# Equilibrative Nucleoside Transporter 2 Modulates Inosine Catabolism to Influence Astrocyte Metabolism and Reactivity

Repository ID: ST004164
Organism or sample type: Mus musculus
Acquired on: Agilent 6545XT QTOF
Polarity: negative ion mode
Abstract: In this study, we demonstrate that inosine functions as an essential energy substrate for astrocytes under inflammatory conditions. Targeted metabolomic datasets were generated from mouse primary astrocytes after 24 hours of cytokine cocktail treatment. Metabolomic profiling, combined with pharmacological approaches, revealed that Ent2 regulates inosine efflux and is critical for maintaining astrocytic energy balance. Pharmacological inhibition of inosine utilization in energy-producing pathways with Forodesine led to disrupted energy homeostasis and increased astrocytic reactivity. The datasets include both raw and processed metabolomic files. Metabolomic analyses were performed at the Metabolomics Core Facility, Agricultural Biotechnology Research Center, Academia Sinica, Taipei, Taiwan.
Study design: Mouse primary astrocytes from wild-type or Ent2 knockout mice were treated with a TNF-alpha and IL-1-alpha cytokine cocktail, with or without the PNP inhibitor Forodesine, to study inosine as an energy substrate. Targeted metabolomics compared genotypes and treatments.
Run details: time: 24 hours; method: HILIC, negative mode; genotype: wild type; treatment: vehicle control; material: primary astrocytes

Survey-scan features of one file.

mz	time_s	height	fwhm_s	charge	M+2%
427.0	232	1.2e3	4	-	-
786.9	232	5.2e2	2	-	-
599.0	232	4.6e2	3	-	-
458.9	232	4.4e2	5	-	-
361.0	233	9.2e2	3	-	-
524.9	233	7.3e2	4	-	-
442.9	233	6.2e2	6	-	-
704.9	233	4.7e2	2	-	-
337.0	233	4.6e2	4	-	-
99.0	233	1.7e3	5	-	-
156.0	233	4.2e2	4	-	-
157.0	234	5.4e3	7	-	-
279.0	234	5.0e2	2	-	-
540.9	234	4.6e2	4	-	-
159.0	235	4.2e2	7	-	-
74.0	235	8.8e2	12	-	-
221.0	235	7.6e2	2	-	-
119.0	236	5.9e3	3	1	-
227.1	236	8.7e2	3	-	-
88.0	236	5.5e2	4	-	-
217.0	236	5.2e2	45	-	-
376.9	236	4.3e2	11	-	-
145.1	237	6.9e3	7	-	-
278.9	237	4.5e2	17	-	-
85.0	239	7.9e2	8	-	-
146.1	239	4.9e2	6	-	-
127.1	240	1.0e3	6	-	-
167.0	240	5.8e2	6	-	-
128.0	240	4.8e2	6	-	-
83.0	240	2.1e3	9	-	-
101.1	240	4.2e2	6	-	-
98.9	241	1.9e4	8	-	-
183.0	241	4.7e2	5	-	-
104.0	243	1.4e3	9	-	-
171.0	247	4.7e2	5	-	-
242.1	248	8.8e3	5	1	-
316.1	248	3.4e3	6	1	-
79.0	248	9.7e2	6	-	-
99.0	248	7.8e2	3	-	-
168.0	248	4.5e2	3	-	-
